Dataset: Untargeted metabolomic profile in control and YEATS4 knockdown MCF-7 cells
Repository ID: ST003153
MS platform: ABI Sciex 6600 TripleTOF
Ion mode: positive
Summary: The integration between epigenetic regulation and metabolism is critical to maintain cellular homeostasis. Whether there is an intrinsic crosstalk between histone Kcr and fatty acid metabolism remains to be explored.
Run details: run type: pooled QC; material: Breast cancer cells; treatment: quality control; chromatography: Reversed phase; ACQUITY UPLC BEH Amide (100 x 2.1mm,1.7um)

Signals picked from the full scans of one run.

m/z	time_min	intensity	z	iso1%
705.617	2.35	7.3e4	1	29
398.342	2.36	2.0e4	1	26
677.588	2.38	3.6e4	1	28
703.606	2.43	3.8e5	1	35
434.357	2.43	2.5e4	1	27
372.326	2.43	2.5e4	1	24
701.590	2.44	1.5e5	1	42
725.587	2.44	4.2e4	-	-
723.571	2.44	1.9e4	1	47
689.588	2.46	2.0e4	1	41
136.066	2.48	3.5e6	1	5
119.039	2.48	1.2e5	1	7
675.573	2.48	8.3e4	1	43
697.555	2.51	3.1e4	1	44
726.591	2.51	1.7e4	1	48
606.472	2.56	1.6e4	1	41
113.038	2.57	2.3e5	1	4
245.086	2.57	2.5e4	1	11
400.359	2.57	1.9e4	1	29
522.376	2.58	7.9e4	-	-
705.619	2.58	5.6e4	1	37
331.218	2.59	2.0e5	1	15
137.051	2.61	2.6e6	1	4
110.037	2.61	2.8e4	-	-
273.094	2.61	1.6e4	1	20
295.078	2.62	2.1e4	1	17
159.032	2.63	1.5e5	1	6
114.070	2.64	6.3e5	1	4
404.159	2.64	1.3e5	1	20
250.114	2.64	2.2e4	1	13
372.325	2.64	2.1e4	1	20
703.603	2.66	1.2e5	1	39
725.589	2.66	4.0e4	1	42
268.116	2.67	1.0e7	1	9
701.588	2.67	4.2e4	1	49
267.298	2.67	1.9e4	-	-
543.207	2.68	2.2e4	-	-
675.571	2.69	4.2e4	1	39
524.392	2.70	5.9e4	1	32
522.376	2.73	1.3e5	1	29
238.115	2.73	1.7e4	-	-
372.092	2.74	4.6e4	1	20
510.374	2.74	1.9e4	1	31
294.110	2.74	1.7e4	-	-
496.361	2.77	5.2e5	1	23
144.084	2.78	1.6e4	-	-
494.344	2.79	1.2e5	1	27
146.122	2.80	6.4e4	1	8
482.344	2.81	7.4e4	1	24
550.409	2.82	1.7e4	1	30
524.391	2.84	9.2e4	1	26
480.328	2.84	8.4e4	1	22
468.328	2.85	1.8e5	1	21
522.378	2.86	1.5e5	1	23
496.361	2.90	4.9e5	1	22
454.312	2.90	5.3e4	1	21
575.526	2.90	1.8e4	1	40
376.205	2.90	1.7e4	1	19
625.545	2.91	1.6e4	1	35
623.530	2.91	1.6e4	1	43
494.346	2.92	8.7e4	1	21
482.344	2.94	4.7e4	1	21
468.328	2.97	1.1e5	1	22
480.328	2.97	5.6e4	1	22
354.159	2.97	3.1e4	1	18
575.526	2.98	2.5e4	1	37
110.069	2.99	3.9e5	1	6
82.072	2.99	3.3e4	-	-
185.103	3.00	4.4e4	-	-
454.311	3.01	4.3e4	1	19
268.116	3.04	2.0e5	1	9
136.066	3.05	5.2e4	-	-
284.110	3.05	2.3e4	1	10
288.228	3.05	1.7e4	1	15
275.152	3.21	2.3e4	1	14
112.054	3.21	1.6e4	-	-
166.092	3.32	2.4e4	-	-
295.140	3.32	1.8e4	1	16
260.197	3.38	2.4e5	1	13
291.083	3.38	1.8e5	1	10
559.175	3.38	1.2e5	1	22
307.056	3.38	1.1e5	1	11
269.099	3.38	9.6e4	1	12
137.050	3.39	6.2e5	1	4
327.154	3.39	2.6e4	-	-
124.043	3.42	6.8e4	-	-
256.975	3.46	7.4e4	-	-
140.006	3.48	2.7e4	-	-
152.062	3.50	4.0e5	1	4
174.044	3.50	6.0e4	1	5
135.034	3.50	1.7e4	-	-
240.996	3.51	1.8e4	-	-
98.979	3.55	1.1e5	-	-
286.986	3.57	1.6e4	1	9
283.125	3.59	2.7e4	-	-
265.114	3.60	3.6e4	-	-
271.086	3.61	4.8e4	1	9
128.990	3.63	2.9e4	1	4
170.018	3.63	2.8e4	1	6
347.010	3.63	1.8e4	1	13
200.055	3.66	4.6e5	1	8
154.048	3.66	4.3e5	1	6
118.068	3.66	2.5e4	-	-
304.223	3.68	1.6e4	1	15
246.181	3.70	2.7e6	1	11
266.148	3.70	3.8e4	1	20
187.103	3.71	3.9e4	1	10
316.998	3.71	1.6e4	1	16
487.199	3.75	2.0e5	1	18
244.102	3.75	9.4e4	1	11
266.084	3.75	2.9e4	1	11
112.054	3.76	1.1e5	1	5
173.135	3.78	2.6e4	1	9
286.987	3.84	2.0e4	1	8
244.164	3.86	3.0e4	1	11
256.975	3.87	4.2e4	1	6
204.040	3.91	4.9e4	-	-
572.162	3.91	3.2e4	-	-
120.085	3.92	2.5e6	1	7
166.092	3.92	1.1e6	1	9
103.057	3.92	2.1e5	1	9
369.127	3.92	1.8e5	1	18
264.064	3.92	6.0e4	1	13
149.064	3.92	4.2e4	1	13
131.053	3.92	3.1e4	-	-
77.040	3.92	1.9e4	1	6
534.212	3.92	1.6e4	1	34
248.086	3.92	1.6e4	1	25
188.078	3.93	8.3e5	1	10
205.104	3.93	2.2e5	1	13
146.064	3.93	6.1e4	1	9
408.139	3.93	5.7e4	1	22
159.097	3.93	3.7e4	1	11
118.068	3.93	2.9e4	-	-
144.085	3.93	2.5e4	-	-
132.084	3.93	2.0e4	1	14
611.173	3.93	1.6e4	-	-
463.320	3.94	6.7e4	1	26
243.053	3.94	1.7e4	-	-
232.164	3.95	6.5e6	1	10
173.087	3.96	8.7e4	1	12
256.974	3.99	4.7e4	-	-
335.142	4.03	3.0e4	1	17
132.107	4.04	6.4e5	1	5
86.099	4.04	5.4e5	1	5
301.156	4.04	2.5e5	1	11
319.166	4.04	1.7e4	-	-
306.094	4.05	7.3e5	1	9
322.069	4.05	3.9e5	1	9
152.062	4.05	2.8e5	1	5
284.110	4.05	1.4e5	-	-
230.079	4.05	1.2e5	1	10
244.088	4.05	9.4e4	1	8
470.204	4.05	3.2e4	1	23
211.082	4.05	3.1e4	1	9
235.605	4.05	2.6e4	2	22
135.125	4.05	2.5e4	-	-
214.100	4.05	2.0e4	1	18
89.118	4.05	1.8e4	1	6
304.174	4.05	1.8e4	-	-
589.197	4.06	5.6e4	1	21
170.054	4.06	2.1e4	1	7
256.975	4.10	4.2e4	-	-
546.355	4.13	5.2e4	1	27
158.122	4.13	3.0e4	-	-
223.115	4.16	2.0e4	1	21
243.192	4.21	1.7e4	-	-
132.106	4.22	3.5e5	1	9
301.155	4.22	1.9e5	1	12
470.204	4.22	3.1e4	1	21
235.605	4.22	1.9e4	-	-
319.166	4.22	1.7e4	-	-
104.110	4.24	2.4e6	1	4
86.099	4.24	4.3e5	1	5
69.072	4.24	2.2e4	-	-
118.089	4.25	2.5e5	1	4
221.195	4.25	2.4e5	1	12
220.126	4.26	3.2e5	-	-
258.074	4.26	3.2e4	1	14
242.108	4.26	2.9e4	-	-
202.114	4.27	2.2e4	1	13
212.082	4.31	3.6e4	1	12
218.148	4.33	5.0e6	1	8
321.251	4.33	3.3e4	1	18
435.287	4.33	3.0e4	1	25
316.117	4.33	1.9e4	-	-
85.030	4.33	1.7e4	-	-
159.070	4.34	9.3e4	1	8
337.068	4.35	5.6e4	-	-
319.112	4.35	4.1e4	1	15
232.057	4.35	1.6e4	1	20
150.063	4.36	1.9e5	1	7
133.036	4.36	1.4e5	1	7
188.011	4.36	4.6e4	1	7
248.035	4.36	4.3e4	1	10
346.007	4.36	1.8e4	-	-
140.006	4.42	3.2e4	-	-
328.051	4.43	2.2e4	1	14
71.953	4.44	1.7e4	-	-
256.975	4.46	7.2e4	1	5
240.996	4.46	1.8e4	1	17
98.979	4.47	1.4e5	-	-
124.028	4.47	2.1e4	-	-
198.095	4.50	5.3e4	1	7
163.974	4.57	5.7e4	-	-
501.087	4.59	1.3e5	1	12
251.046	4.59	1.2e5	-	-
626.105	4.59	1.1e5	1	17
414.014	4.59	7.6e4	1	11
288.996	4.59	6.6e4	1	6
395.040	4.59	5.1e4	1	33
376.066	4.59	3.8e4	1	10
270.021	4.59	1.9e4	-	-
126.026	4.60	1.4e6	1	2
108.015	4.60	6.2e4	-	-
751.127	4.60	3.1e4	1	27
876.148	4.60	2.4e4	-	-
773.107	4.60	2.0e4	1	20
582.570	4.60	1.6e4	1	52
182.088	4.63	8.8e5	1	7
136.081	4.63	6.7e5	1	6
165.061	4.63	5.8e5	1	7
123.048	4.63	2.3e5	-	-
119.053	4.63	1.3e5	-	-
147.049	4.63	1.1e5	-	-
91.057	4.63	5.1e4	1	6
280.060	4.63	2.9e4	1	15
95.052	4.63	2.8e4	1	6
401.118	4.63	2.3e4	-	-
345.056	4.63	1.8e4	1	14
305.138	4.64	6.1e5	1	13
337.120	4.64	2.4e4	1	18
216.062	4.64	2.2e4	-	-
72.083	4.65	4.2e5	1	4
118.091	4.65	2.8e5	-	-
349.085	4.65	4.0e4	-	-
113.003	4.65	3.1e4	-	-
268.136	4.65	2.6e4	-	-
273.123	4.65	1.9e4	1	13
187.043	4.65	1.9e4	-	-
285.087	4.67	8.4e4	-	-
241.089	4.67	8.2e4	1	8
130.054	4.67	6.7e4	1	6
84.047	4.67	1.9e4	-	-
297.051	4.67	1.8e4	1	13
401.256	4.67	1.6e4	1	16
219.105	4.68	5.2e4	-	-
228.106	4.69	4.3e4	-	-
229.163	4.70	9.7e4	-	-
241.164	4.75	1.3e5	1	14
85.031	4.75	3.3e4	-	-
204.131	4.76	5.4e6	1	7
407.255	4.76	8.9e4	1	17
144.106	4.76	1.7e4	-	-
145.054	4.77	7.6e4	1	7
262.174	4.77	5.9e4	1	15
188.080	4.80	1.0e5	1	10
309.150	4.80	8.7e4	1	21
214.046	4.84	4.0e4	-	-
68.051	4.84	1.7e4	-	-
116.074	4.85	1.5e6	1	4
70.068	4.85	6.9e5	1	4
269.092	4.85	8.4e4	1	12
384.159	4.85	6.2e4	1	17
368.182	4.85	2.3e4	1	29
189.093	4.89	4.2e4	-	-
130.054	4.89	1.9e4	-	-
120.106	4.92	2.8e4	-	-
191.989	5.02	3.0e4	-	-
194.004	5.02	1.9e4	-	-
176.883	5.06	6.4e5	1	1
234.926	5.06	3.3e5	1	3
136.944	5.06	2.9e5	1	2
332.907	5.06	1.6e5	1	6
290.895	5.06	7.1e4	-	-
372.844	5.06	5.6e4	1	6
470.825	5.06	5.0e4	1	6
192.913	5.06	5.0e4	-	-
568.806	5.06	3.8e4	1	9
528.869	5.06	3.6e4	1	12
94.933	5.06	3.5e4	-	-
626.850	5.06	2.5e4	1	15
292.893	5.06	1.8e4	-	-
274.863	5.06	1.7e4	-	-
430.888	5.06	1.7e4	1	12
666.786	5.06	1.6e4	1	17
693.302	5.07	3.7e4	1	29
330.831	5.07	3.3e4	1	3
791.283	5.07	1.7e4	1	31
314.799	5.10	3.1e4	1	3
232.850	5.10	1.6e4	-	-
124.090	5.16	2.7e4	1	7
161.098	5.17	3.4e4	1	5
516.337	5.17	2.7e4	1	20
117.070	5.18	3.3e4	-	-
120.106	5.20	2.4e4	1	6
116.074	5.21	7.3e4	-	-
70.068	5.21	3.6e4	-	-
131.122	5.24	5.2e4	1	6
114.095	5.24	5.1e4	1	5
72.083	5.25	1.8e4	1	5
98.978	5.28	1.6e4	-	-
417.264	5.29	2.2e5	1	16
187.115	5.29	8.9e4	-	-
170.123	5.33	6.3e4	1	8
722.801	5.34	1.6e4	2	68
110.031	5.36	3.8e4	-	-
86.063	5.37	2.2e4	-	-
351.083	5.39	5.8e4	1	10
203.147	5.40	9.3e4	1	9
132.081	5.42	4.1e6	1	3
263.156	5.42	1.0e5	1	11
170.038	5.42	3.0e4	1	6
90.057	5.43	1.9e5	1	4
173.027	5.43	2.5e4	-	-
525.305	5.43	1.6e4	1	26
247.066	5.44	1.1e5	1	9
114.069	5.44	3.6e4	-	-
154.063	5.47	3.5e4	-	-
120.069	5.48	3.6e5	1	4
74.062	5.48	1.7e5	1	3
102.057	5.48	1.3e5	1	4
136.052	5.48	2.4e4	-	-
446.128	5.49	1.6e5	-	-
335.108	5.49	1.6e4	-	-
164.035	5.50	5.1e5	1	4
305.082	5.50	2.8e5	-	-
327.064	5.50	6.9e4	-	-
268.024	5.50	4.6e4	-	-
141.990	5.50	2.2e4	-	-
493.058	5.50	1.9e4	-	-
291.986	5.50	1.7e4	-	-
275.069	5.50	1.6e4	-	-
352.011	5.52	5.5e4	-	-
246.041	5.52	2.6e4	-	-
387.087	5.52	2.4e4	-	-
357.076	5.52	2.0e4	-	-
234.926	5.52	1.7e4	-	-
328.049	5.53	1.5e5	1	7
162.118	5.53	7.2e4	1	8
134.023	5.53	5.6e4	-	-
492.060	5.53	2.6e4	-	-
410.054	5.53	2.0e4	-	-
321.998	5.53	1.6e4	-	-
184.100	5.54	1.3e5	1	6
298.036	5.54	6.9e4	1	7
574.067	5.54	3.1e4	1	16
462.048	5.54	1.8e4	-	-
125.024	5.54	1.7e4	-	-
266.107	5.54	1.7e4	-	-
544.055	5.56	2.2e4	1	19
656.073	5.56	1.8e4	-	-
292.971	5.57	3.1e5	-	-
269.010	5.58	2.3e6	1	5
187.003	5.58	9.8e5	1	4
515.029	5.58	6.9e5	1	11
433.022	5.58	6.4e5	1	10
597.035	5.58	3.7e5	1	17
538.990	5.58	3.3e5	1	10
620.997	5.58	3.0e5	1	11
679.042	5.58	2.8e5	1	17
703.004	5.58	2.5e5	1	16
104.995	5.58	2.3e5	-	-
785.012	5.58	2.1e5	1	18
761.049	5.58	1.8e5	1	23
351.014	5.58	1.7e5	-	-
867.019	5.58	1.5e5	1	21
843.055	5.58	1.4e5	1	25
949.023	5.58	1.0e5	1	25
925.061	5.58	7.7e4	1	29
568.013	5.58	6.9e4	1	14
1007.068	5.58	6.1e4	1	34
1031.031	5.58	5.7e4	1	30
579.993	5.58	5.5e4	1	13
650.019	5.58	4.2e4	2	46
662.000	5.58	4.0e4	2	53
755.987	5.58	3.8e4	2	47
744.005	5.58	3.8e4	1	25
609.014	5.58	3.8e4	2	48
673.981	5.58	3.6e4	1	16
527.009	5.58	3.5e4	2	35
732.029	5.58	3.4e4	2	46
691.020	5.58	3.3e4	2	57
714.984	5.58	3.3e4	1	17
509.967	5.58	3.2e4	2	33
826.012	5.58	2.8e4	2	54
1113.040	5.58	2.7e4	1	36
796.991	5.58	2.6e4	2	54
814.033	5.58	2.6e4	1	26
497.985	5.58	2.6e4	2	37
1089.076	5.58	2.5e4	1	40
773.028	5.58	2.4e4	2	52
568.512	5.58	2.2e4	2	44
1136.999	5.58	2.2e4	1	30
603.953	5.58	2.1e4	2	38
920.000	5.58	2.1e4	1	22
878.998	5.58	2.0e4	2	67
849.974	5.58	1.9e4	1	25
908.018	5.58	1.8e4	2	58
580.492	5.58	1.8e4	2	38
